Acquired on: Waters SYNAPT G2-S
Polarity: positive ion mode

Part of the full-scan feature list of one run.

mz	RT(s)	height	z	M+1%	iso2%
309.2781	23	1.5e4	1	26	-
614.4458	23	1.5e4	1	50	-
620.5076	23	1.4e4	1	37	9
528.4089	23	1.3e4	1	29	-
284.3305	23	1.3e4	1	23	-
244.2630	23	1.3e4	1	19	-
235.1224	23	1.3e4	1	21	-
704.5127	23	1.2e4	1	43	-
884.6640	23	1.2e4	1	49	19
119.0857	23	1.1e4	1	12	-
372.2416	23	1.0e4	1	31	-
658.4716	23	1.0e4	1	49	-
415.2521	23	9.8e3	1	30	-
381.2967	23	9.2e3	1	22	-
316.3202	23	9.2e3	1	20	-
520.3312	23	9.1e3	1	36	-
608.3868	23	9.1e3	1	32	-
476.3052	23	9.0e3	1	31	-
371.2262	23	8.7e3	-	-	-
484.3826	23	8.4e3	1	28	-
564.3568	23	8.0e3	1	38	-
748.5386	23	7.8e3	1	49	-
281.1278	23	7.5e3	1	26	-
503.3044	23	7.0e3	1	42	20
459.2785	23	6.9e3	-	-	-
547.3284	23	6.8e3	1	29	26
702.4981	23	6.7e3	1	56	-
432.2791	23	6.6e3	1	22	-
272.2942	23	6.4e3	-	-	-
714.5293	23	6.2e3	-	-	-
327.2003	23	5.7e3	-	-	-
324.2429	23	5.0e3	-	-	-
323.2248	23	5.0e3	-	-	-
792.5657	23	4.9e3	1	38	-
682.4193	23	4.8e3	1	51	-
97.9688	23	4.6e3	-	-	-
516.2417	23	4.5e3	1	44	-
295.1937	23	4.4e3	-	-	-
652.4092	23	4.3e3	1	49	-
395.2054	23	3.9e3	-	-	-
443.2664	23	3.9e3	-	-	-
553.3913	23	3.8e3	1	38	-
380.2233	23	3.8e3	-	-	-
509.3664	23	3.7e3	1	37	-
311.1657	23	3.7e3	-	-	-
358.2267	23	3.7e3	-	-	-
360.3228	23	3.6e3	-	-	-
395.3662	23	3.6e3	1	37	-
353.2655	23	3.5e3	-	-	-
505.1818	23	3.5e3	-	-	-
339.1974	23	3.5e3	-	-	-
89.0597	23	3.4e3	-	-	-
352.1928	23	3.4e3	-	-	-
423.3305	23	3.4e3	-	-	-
489.2075	23	3.4e3	-	-	-
696.4350	23	3.4e3	-	-	-
465.3405	23	3.4e3	-	-	-
746.5232	23	3.4e3	1	67	-
388.2529	23	3.3e3	-	-	-
311.2933	23	3.3e3	-	-	-
839.2862	23	3.3e3	1	37	-
511.3815	23	3.2e3	1	44	-
427.3557	23	3.2e3	-	-	-
310.3098	23	3.2e3	-	-	-
770.4723	23	3.0e3	1	36	-
836.5912	23	2.9e3	1	50	-
440.2100	23	2.9e3	-	-	-
823.3109	23	2.8e3	1	52	-
131.0854	23	2.8e3	-	-	-
98.9615	23	2.8e3	-	-	-
972.7161	23	2.8e3	1	56	-
332.3306	23	2.6e3	-	-	-
817.5415	23	2.6e3	-	-	-
221.1381	23	2.6e3	-	-	-
599.3225	23	2.5e3	-	-	-
687.3740	23	2.5e3	-	-	-
265.2522	23	2.5e3	-	-	-
665.3930	23	2.5e3	1	58	-
722.5054	23	2.4e3	-	-	-
740.4609	23	2.4e3	-	-	-
621.3667	23	2.3e3	-	-	-
379.3038	23	2.2e3	-	-	-
285.0936	23	2.1e3	-	-	-
814.4965	23	2.1e3	-	-	-
440.8124	23	2.1e3	2	86	-
637.3030	23	2.1e3	-	-	-
303.3039	23	2.1e3	-	-	-
266.1717	23	2.1e3	-	-	-
265.1636	23	2.0e3	-	-	-
622.3709	23	2.0e3	-	-	-
325.2462	23	2.0e3	-	-	-
634.4505	23	2.0e3	-	-	-
467.2455	23	2.0e3	-	-	-
511.2716	23	2.0e3	-	-	-
179.0637	23	1.9e3	-	-	-
590.4238	23	1.9e3	-	-	-
240.8846	23	1.8e3	-	-	-
191.1061	23	1.8e3	-	-	-
790.5499	23	1.8e3	-	-	-
455.3351	23	1.7e3	-	-	-
358.9793	23	1.7e3	-	-	-
460.1930	23	1.7e3	-	-	-
441.2165	23	1.7e3	-	-	-
139.9878	23	1.7e3	-	-	-
149.0957	23	1.7e3	-	-	-
489.3136	23	1.7e3	-	-	-
117.1021	23	1.6e3	-	-	-
593.4415	23	1.6e3	-	-	-
402.3561	23	1.6e3	-	-	-
458.7868	23	1.5e3	-	-	-
336.3253	23	1.5e3	-	-	-
666.4488	23	1.4e3	-	-	-
539.4011	23	1.4e3	-	-	-
920.6481	23	1.4e3	-	-	-
702.5327	23	1.4e3	-	-	-
218.1536	23	1.4e3	-	-	-
858.5245	23	1.3e3	-	-	-
423.2183	23	1.3e3	-	-	-
709.4193	23	1.3e3	-	-	-
549.4122	23	1.3e3	-	-	-
379.1935	23	1.2e3	-	-	-
451.1715	23	1.2e3	-	-	-
804.4847	23	1.2e3	-	-	-
828.5144	23	1.2e3	-	-	-
674.5036	23	1.2e3	-	-	-
719.4905	23	1.1e3	-	-	-
283.0781	23	1.1e3	-	-	-
579.4245	23	1.0e3	-	-	-
338.3410	24	7.1e4	1	24	5
227.2002	24	3.8e4	1	17	-
341.3044	24	3.3e4	1	26	-
437.1922	24	2.3e4	1	29	15
625.4631	24	1.7e4	1	45	12
581.4373	24	1.2e4	1	38	-
487.3230	24	7.2e3	1	31	-
321.3144	24	7.1e3	1	29	-
531.3489	24	6.5e3	1	35	-
397.3817	24	5.9e3	1	32	-
271.2625	24	5.7e3	-	-	-
443.2957	24	5.5e3	1	31	-
599.4294	24	5.1e3	1	44	27
349.1825	24	4.8e3	-	-	-
729.4899	24	4.7e3	1	54	-
393.2080	24	4.7e3	-	-	-
575.3756	24	4.6e3	1	46	-
437.2345	24	4.6e3	-	-	-
591.3554	24	4.4e3	1	42	-
411.3606	24	4.4e3	1	35	-
305.1566	24	4.4e3	-	-	-
445.3663	24	4.2e3	1	32	-
250.1772	24	4.1e3	-	-	-
481.2602	24	4.0e3	-	-	-
619.4012	24	3.8e3	-	-	-
261.1304	24	3.8e3	-	-	-
467.3562	24	3.7e3	-	-	-
685.4661	24	3.6e3	1	55	-
597.4137	24	3.6e3	1	59	-
569.3127	24	3.5e3	-	-	-
429.3711	24	3.4e3	-	-	-
641.4389	24	3.3e3	1	43	-
577.3903	24	3.3e3	-	-	-
525.2858	24	3.3e3	-	-	-
635.3795	24	3.2e3	1	57	-
399.2706	24	2.9e3	-	-	-
555.4065	24	2.9e3	-	-	-
679.4078	24	2.9e3	-	-	-
533.3644	24	2.8e3	-	-	-
615.4196	24	2.7e3	-	-	-
647.4112	24	2.5e3	-	-	-
413.3759	24	2.5e3	-	-	-
188.6477	24	2.3e3	-	-	-
709.4681	24	2.3e3	-	-	-
643.3485	24	2.3e3	-	-	-
555.2964	24	2.3e3	-	-	-
613.3384	24	2.1e3	-	-	-
889.6192	24	2.1e3	1	72	-
637.3889	24	2.1e3	-	-	-
955.5665	24	2.1e3	1	62	-
445.3129	24	1.9e3	-	-	-
409.1826	24	1.9e3	-	-	-
173.1323	24	1.8e3	-	-	-
340.2056	24	1.8e3	-	-	-
731.4010	24	1.7e3	-	-	-
631.4385	24	1.7e3	-	-	-
657.3637	24	1.7e3	-	-	-
681.4156	24	1.6e3	-	-	-
435.1987	24	1.6e3	-	-	-
723.4339	24	1.6e3	-	-	-
577.1332	24	1.6e3	-	-	-
325.2726	24	1.5e3	-	-	-
593.3620	24	1.5e3	-	-	-
775.4272	24	1.5e3	-	-	-
409.3448	24	1.4e3	-	-	-
175.1482	24	1.3e3	-	-	-
1016.7422	24	1.3e3	-	-	-
342.2377	24	1.3e3	-	-	-
753.4937	24	1.3e3	-	-	-
226.1799	24	1.2e3	-	-	-
312.3257	24	1.2e3	-	-	-
198.1852	24	1.1e3	-	-	-
